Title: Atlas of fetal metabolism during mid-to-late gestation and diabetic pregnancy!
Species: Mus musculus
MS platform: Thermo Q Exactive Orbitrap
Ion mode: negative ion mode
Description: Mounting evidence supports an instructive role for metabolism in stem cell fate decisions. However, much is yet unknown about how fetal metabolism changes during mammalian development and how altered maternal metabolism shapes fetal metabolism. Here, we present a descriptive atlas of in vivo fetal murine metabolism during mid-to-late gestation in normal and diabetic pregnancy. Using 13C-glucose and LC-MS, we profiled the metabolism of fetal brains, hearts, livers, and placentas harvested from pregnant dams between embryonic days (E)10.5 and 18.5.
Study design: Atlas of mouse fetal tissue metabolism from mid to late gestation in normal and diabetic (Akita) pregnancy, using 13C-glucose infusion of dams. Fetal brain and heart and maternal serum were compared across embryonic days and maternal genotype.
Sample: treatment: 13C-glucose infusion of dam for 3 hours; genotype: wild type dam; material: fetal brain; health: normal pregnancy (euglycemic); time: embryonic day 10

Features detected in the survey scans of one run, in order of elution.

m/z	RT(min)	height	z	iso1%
280.9036	11.76	8.4e3	-	-
182.9358	11.81	9.7e4	-	-
323.1453	11.81	5.6e4	-	-
184.9325	11.81	3.1e4	-	-
485.1978	11.81	2.3e4	-	-
94.9692	11.81	2.0e4	-	-
184.9849	11.81	1.6e4	-	-
165.9965	11.81	9.9e3	-	-
166.0302	11.81	9.5e3	-	-
360.8688	11.81	9.2e3	-	-
235.9529	11.87	5.7e4	-	-
143.9143	11.87	2.2e4	-	-
385.0029	11.87	1.4e4	-	-
313.9304	11.87	1.2e4	-	-
310.9015	11.87	1.1e4	-	-
386.9853	11.87	9.9e3	-	-
154.9586	11.87	9.1e3	-	-
272.8828	11.93	1.6e5	-	-
232.9239	11.93	7.4e4	-	-
173.9564	11.93	6.8e4	-	-
305.0366	11.93	3.5e4	-	-
290.8933	11.93	2.3e4	-	-
343.0626	11.93	2.2e4	-	-
345.0290	11.93	1.5e4	-	-
274.8802	11.93	1.5e4	-	-
233.9235	11.93	1.5e4	-	-
351.0090	11.93	1.4e4	-	-
406.9969	11.93	1.2e4	-	-
151.0388	11.93	9.0e3	-	-
307.0793	11.93	8.4e3	-	-
195.9048	11.99	1.9e5	1	7
182.9911	11.99	8.6e4	-	-
154.9461	11.99	8.4e4	-	-
265.0448	11.99	7.4e4	1	15
239.1395	11.99	6.6e4	1	15
192.9105	11.99	6.3e4	-	-
281.0215	11.99	4.8e4	-	-
114.9327	11.99	4.7e4	-	-
174.9536	11.99	4.5e4	-	-
196.9022	11.99	4.3e4	-	-
145.1423	11.99	3.5e4	-	-
196.8939	11.99	3.4e4	-	-
321.0140	11.99	2.6e4	-	-
343.0337	11.99	2.6e4	-	-
96.9936	11.99	1.8e4	-	-
365.0158	11.99	1.3e4	-	-
460.9970	11.99	1.1e4	-	-
185.1173	11.99	9.6e3	-	-
176.8941	11.99	8.8e3	-	-
127.0752	11.99	8.7e3	-	-
99.0437	11.99	8.5e3	-	-
169.0971	12.04	2.6e5	1	8
140.9816	12.04	2.0e5	-	-
185.0896	12.04	1.9e5	1	6
313.1852	12.04	1.8e5	1	11
203.0878	12.04	1.7e5	1	10
117.9273	12.04	1.2e5	1	9
219.0655	12.04	1.0e5	-	-
331.1830	12.04	8.6e4	1	23
229.0798	12.04	8.4e4	-	-
241.0855	12.04	8.3e4	-	-
154.0609	12.04	8.1e4	-	-
287.0386	12.04	7.7e4	-	-
243.0744	12.04	7.5e4	-	-
385.0151	12.04	6.6e4	-	-
115.9193	12.04	5.8e4	-	-
411.1494	12.04	5.4e4	1	26
243.0807	12.04	4.9e4	-	-
245.0229	12.04	4.8e4	-	-
433.1435	12.04	4.7e4	-	-
118.0496	12.04	4.4e4	-	-
251.0620	12.04	4.4e4	-	-
285.0376	12.04	4.1e4	-	-
397.0399	12.04	4.0e4	-	-
321.0588	12.04	3.8e4	-	-
223.0872	12.04	3.6e4	-	-
371.1755	12.04	3.6e4	-	-
291.2035	12.04	3.6e4	-	-
281.0304	12.04	3.5e4	-	-
269.0725	12.04	3.5e4	-	-
278.9201	12.04	3.3e4	-	-
212.0881	12.04	3.3e4	-	-
347.1605	12.04	3.3e4	-	-
363.0207	12.04	3.1e4	-	-
433.1307	12.04	3.0e4	-	-
184.9877	12.04	3.0e4	-	-
293.1755	12.04	2.8e4	-	-
427.1270	12.04	2.8e4	-	-
269.0603	12.04	2.7e4	-	-
309.0525	12.04	2.7e4	1	31
327.0312	12.04	2.4e4	-	-
182.9961	12.04	2.4e4	-	-
334.1413	12.04	2.2e4	-	-
531.1079	12.04	2.2e4	-	-
476.1442	12.04	2.1e4	-	-
353.1776	12.04	2.0e4	-	-
381.2023	12.04	1.9e4	-	-
455.1258	12.04	1.9e4	-	-
340.1834	12.04	1.8e4	-	-
303.0124	12.04	1.8e4	-	-
351.1822	12.04	1.8e4	-	-
345.0590	12.04	1.6e4	-	-
449.1062	12.04	1.6e4	-	-
447.0072	12.04	1.5e4	-	-
188.0919	12.04	1.5e4	-	-
252.0810	12.04	1.4e4	-	-
301.0645	12.04	1.4e4	-	-
96.9835	12.04	1.4e4	-	-
547.0855	12.04	1.4e4	-	-
482.9782	12.04	1.4e4	-	-
116.9412	12.04	1.4e4	-	-
139.9741	12.04	1.4e4	-	-
232.9018	12.04	1.3e4	-	-
419.1490	12.04	1.3e4	-	-
100.9322	12.04	1.3e4	-	-
116.8935	12.04	1.3e4	-	-
457.0190	12.04	1.2e4	-	-
453.1243	12.04	1.1e4	-	-
473.1231	12.04	1.1e4	-	-
194.8323	12.04	1.1e4	-	-
226.1078	12.04	1.1e4	-	-
164.0341	12.04	1.1e4	-	-
400.9889	12.04	1.0e4	-	-
155.9458	12.04	9.7e3	-	-
199.0691	12.04	9.5e3	-	-
357.0260	12.04	9.2e3	-	-
396.1652	12.04	8.3e3	-	-
182.9875	12.10	8.3e4	-	-
145.0771	12.10	4.6e4	-	-
356.1856	12.10	3.2e4	-	-
291.0547	12.10	3.2e4	-	-
118.9256	12.10	2.9e4	-	-
146.0941	12.10	2.8e4	-	-
238.1078	12.10	2.4e4	-	-
208.9338	12.10	2.3e4	-	-
413.1317	12.10	2.0e4	-	-
378.9982	12.10	1.9e4	-	-
156.0654	12.10	1.7e4	-	-
267.0358	12.10	1.5e4	-	-
201.0325	12.10	1.4e4	-	-
579.2365	12.10	1.3e4	-	-
116.9135	12.10	1.2e4	-	-
194.8751	12.10	1.1e4	-	-
137.0343	12.10	1.1e4	-	-
99.9243	12.10	1.1e4	-	-
235.1206	12.10	9.1e3	-	-
210.9307	12.10	9.1e3	-	-
235.1809	12.10	9.0e3	-	-
245.0783	12.10	8.5e3	-	-
262.1442	12.10	8.3e3	-	-
141.0181	12.10	8.3e3	-	-
182.9380	12.16	8.2e4	-	-
182.9303	12.16	3.5e4	-	-
182.9803	12.16	2.0e4	-	-
170.0811	12.16	1.6e4	-	-
245.0538	12.16	1.4e4	-	-
261.0788	12.16	1.2e4	-	-
379.0418	12.16	1.1e4	-	-
126.0547	12.16	9.2e3	-	-
210.0036	12.22	4.4e4	-	-
131.9926	12.22	3.3e4	-	-
131.0701	12.22	1.0e4	-	-
105.0179	12.22	9.0e3	-	-
356.8970	12.27	2.3e4	-	-
175.0237	12.27	1.8e4	-	-
210.9910	12.27	1.7e4	-	-
129.9990	12.27	1.1e4	-	-
338.8862	12.27	1.1e4	-	-
122.0234	12.27	1.1e4	-	-
209.0083	12.33	2.2e5	1	12
112.0027	12.33	2.0e5	-	-
183.9877	12.33	1.5e5	-	-
94.9916	12.33	1.1e5	-	-
440.0203	12.33	7.1e4	-	-
273.8827	12.33	3.3e4	-	-
461.9880	12.33	2.1e4	-	-
260.9097	12.33	1.4e4	-	-
127.0500	12.33	1.1e4	-	-
152.0704	12.33	9.0e3	-	-
423.0376	12.33	8.7e3	-	-
342.0434	12.39	2.7e5	1	13
159.5263	12.39	1.8e5	2	12
240.0508	12.39	8.3e4	-	-
364.0256	12.39	6.5e4	-	-
418.0387	12.39	6.4e4	-	-
342.0313	12.39	4.1e4	-	-
216.0503	12.39	3.6e4	-	-
198.9875	12.39	3.6e4	-	-
424.0354	12.39	3.3e4	-	-
225.9986	12.39	3.2e4	-	-
110.0233	12.39	3.0e4	-	-
440.0071	12.39	2.9e4	-	-
462.0038	12.39	2.5e4	-	-
364.0131	12.39	2.5e4	-	-
234.0038	12.39	2.4e4	-	-
350.8599	12.39	2.3e4	-	-
358.0082	12.39	2.3e4	-	-
358.0180	12.39	2.3e4	-	-
324.0750	12.39	2.0e4	-	-
128.5260	12.39	1.9e4	-	-
386.0073	12.39	1.6e4	-	-
233.0297	12.39	1.5e4	-	-
531.1487	12.39	1.4e4	-	-
172.0604	12.39	1.1e4	-	-
127.9469	12.39	1.0e4	-	-
494.1731	12.44	3.5e4	-	-
516.1565	12.44	2.3e4	-	-
173.0428	12.44	2.2e4	-	-
252.0144	12.44	1.7e4	-	-
592.1494	12.44	1.5e4	-	-
184.9261	12.44	9.2e3	-	-
173.1274	12.49	2.3e4	-	-
341.1911	12.49	2.2e4	-	-
173.0775	12.49	2.1e4	-	-
391.0396	12.49	2.0e4	-	-
173.0949	12.49	1.9e4	-	-
173.1097	12.49	1.2e4	-	-
281.2480	12.49	8.4e3	-	-
271.0810	12.55	1.2e5	1	7
293.0628	12.55	1.0e5	-	-
369.1971	12.55	5.8e4	-	-
347.2153	12.55	5.2e4	-	-
229.0611	12.55	4.9e4	-	-
257.0863	12.55	3.6e4	-	-
178.0587	12.55	3.0e4	-	-
295.0330	12.55	2.4e4	-	-
211.0593	12.55	2.3e4	-	-
445.1921	12.55	2.2e4	-	-
156.0766	12.55	1.6e4	-	-
467.1741	12.55	1.3e4	-	-
251.0936	12.55	1.2e4	-	-
222.0838	12.55	1.1e4	-	-
413.0213	12.55	1.0e4	-	-
407.0480	12.55	9.7e3	-	-
195.0853	12.61	2.9e5	1	7
131.0813	12.61	1.7e5	1	6
213.0835	12.61	5.9e4	-	-
235.0781	12.61	5.5e4	-	-
384.1916	12.61	4.0e4	-	-
253.0762	12.61	4.0e4	-	-
174.1008	12.61	3.7e4	-	-
315.0444	12.61	3.6e4	-	-
279.0682	12.61	3.6e4	-	-
301.0501	12.61	2.8e4	-	-
293.0504	12.61	2.6e4	-	-
173.0797	12.61	2.5e4	-	-
173.1641	12.61	2.4e4	-	-
173.0958	12.61	1.9e4	-	-
173.0446	12.61	1.7e4	-	-
319.0482	12.61	1.6e4	-	-
391.1794	12.61	1.5e4	-	-
362.1472	12.61	1.5e4	-	-
369.0578	12.61	1.4e4	-	-
309.0277	12.61	1.4e4	-	-
331.0092	12.61	1.2e4	-	-
373.0652	12.61	1.2e4	-	-
337.0267	12.61	1.1e4	-	-
371.0394	12.61	1.0e4	-	-
335.0255	12.61	1.0e4	-	-
451.0425	12.61	8.8e3	-	-
315.0320	12.66	2.0e4	-	-
182.9431	12.66	1.4e4	-	-
186.9644	12.66	1.1e4	-	-
137.9491	12.66	9.9e3	-	-
309.0367	12.66	9.4e3	-	-
242.9607	12.66	9.0e3	-	-
239.0190	12.66	8.4e3	-	-
138.9863	12.72	2.6e4	-	-
184.9356	12.72	2.4e4	-	-
184.9899	12.72	2.3e4	-	-
200.9420	12.72	2.0e4	-	-
210.9909	12.72	1.4e4	-	-
182.9976	12.78	2.4e4	-	-
138.9458	12.78	1.1e4	-	-
199.9528	12.78	1.1e4	-	-
116.9058	12.78	8.9e3	-	-
278.9273	12.78	8.5e3	-	-
173.0808	12.84	1.4e4	-	-
96.9933	12.84	1.1e4	-	-
182.8961	12.89	7.5e4	-	-
276.9314	12.89	5.0e4	-	-
94.9917	12.95	1.4e5	-	-
96.9587	12.95	3.3e4	-	-
164.9827	12.95	1.5e4	-	-
187.1190	13.01	1.4e5	1	8
196.9751	13.01	1.2e5	-	-
209.1009	13.01	2.0e4	-	-
360.8684	13.01	1.2e4	-	-
160.9684	13.01	1.2e4	-	-
336.8977	13.06	2.8e4	1	29
320.8954	13.06	2.2e4	-	-
112.9360	13.12	4.4e4	-	-
317.8733	13.12	1.8e4	-	-
300.9025	13.12	1.7e4	-	-
275.9347	13.12	1.5e4	-	-
260.9287	13.12	1.4e4	-	-
219.9391	13.12	1.3e4	-	-
260.8917	13.12	1.3e4	-	-
259.9201	13.12	1.2e4	-	-
208.9751	13.12	1.1e4	-	-
335.9015	13.12	9.0e3	-	-
360.8875	13.12	8.7e3	-	-
198.9532	13.18	9.3e4	-	-
258.9205	13.18	5.6e4	-	-
298.9129	13.18	5.1e4	1	18
220.9354	13.18	4.5e4	-	-
94.9693	13.18	1.7e4	-	-
236.9208	13.18	1.4e4	-	-
274.9059	13.18	1.2e4	-	-
256.9446	13.18	9.3e3	-	-
183.0293	13.24	9.4e4	-	-
185.0270	13.24	3.0e4	-	-
184.9894	13.24	2.6e4	-	-
257.9242	13.24	1.7e4	-	-
104.9987	13.24	1.2e4	-	-
316.9110	13.24	1.1e4	-	-
220.8989	13.24	1.1e4	-	-
307.9947	13.24	1.1e4	-	-
145.9486	13.24	1.1e4	-	-
400.8607	13.24	9.4e3	-	-
240.8701	13.24	8.5e3	-	-
378.8787	13.30	1.1e4	-	-
358.8795	13.30	9.4e3	-	-
197.9569	13.36	2.3e4	-	-
408.8891	13.36	1.7e4	-	-
210.9167	13.36	1.5e4	-	-
297.9166	13.36	1.5e4	-	-
277.9307	13.36	1.1e4	-	-
214.9261	13.36	9.8e3	-	-
177.9417	13.36	9.2e3	-	-
184.9863	13.42	2.7e4	-	-
184.8951	13.42	2.5e4	-	-
238.8969	13.42	1.3e4	-	-
278.8898	13.48	1.0e4	-	-
310.9016	13.48	9.8e3	-	-
198.9233	13.54	1.1e4	-	-
230.9037	13.54	9.9e3	-	-
225.0033	13.60	4.6e4	-	-
242.9133	13.60	1.7e4	-	-
76.9900	13.60	1.6e4	-	-
214.9386	13.60	1.4e4	-	-
241.9936	13.65	1.6e4	-	-
290.0164	13.65	1.4e4	-	-
254.8749	13.65	9.0e3	-	-
192.9186	13.72	4.3e4	-	-
184.9513	13.72	1.8e4	-	-
152.9699	13.72	1.4e4	-	-
182.9563	13.77	6.4e4	-	-
118.9409	13.83	7.0e4	-	-
282.8551	13.83	3.8e4	-	-
358.8498	13.83	2.4e4	-	-
300.8530	13.83	2.2e4	-	-
138.9309	13.83	1.7e4	-	-
184.9530	13.83	1.7e4	-	-
182.9444	13.83	1.7e4	-	-
380.8317	13.83	1.6e4	-	-
146.9197	13.83	1.2e4	-	-
322.8475	13.83	1.2e4	-	-
276.8470	13.83	1.1e4	-	-
260.8732	13.90	1.3e5	-	-
278.8708	13.90	1.6e4	-	-
240.8953	13.90	1.3e4	-	-
180.9882	13.90	1.3e4	-	-
280.8600	13.90	1.1e4	-	-
182.8989	13.95	7.4e4	-	-
252.9985	13.95	9.5e3	-	-
378.8424	13.95	9.4e3	-	-
182.9302	14.01	3.4e4	-	-
380.8191	14.01	2.1e4	-	-
158.9242	14.07	1.3e5	-	-
358.8373	14.07	3.9e4	-	-
178.9142	14.07	3.6e4	-	-
96.9588	14.07	3.1e4	-	-
362.8215	14.07	2.9e4	-	-
438.8164	14.07	1.8e4	-	-
186.9033	14.07	1.5e4	-	-
182.9820	14.07	1.4e4	-	-
229.8887	14.07	1.1e4	-	-
218.8976	14.07	1.1e4	-	-
320.8616	14.07	1.0e4	-	-
185.9412	14.07	9.2e3	-	-
438.8029	14.07	8.7e3	-	-
340.8391	14.13	9.7e4	-	-
182.9378	14.13	6.0e4	-	-
174.9402	14.13	1.5e4	-	-
168.9476	14.13	1.3e4	-	-
484.8784	14.13	1.0e4	-	-
360.8260	14.13	9.7e3	-	-
182.8968	14.19	7.9e4	-	-
297.1524	14.19	1.4e4	-	-
83.9928	14.19	1.1e4	-	-
198.9045	14.19	9.6e3	-	-
127.0751	14.19	8.8e3	-	-
142.9948	14.19	8.6e3	-	-
384.8029	14.19	8.6e3	-	-
184.9368	14.25	1.6e4	-	-
94.9547	14.25	1.6e4	-	-
75.9932	14.25	1.3e4	-	-
178.9386	14.25	1.0e4	-	-
182.9878	14.31	7.5e4	-	-
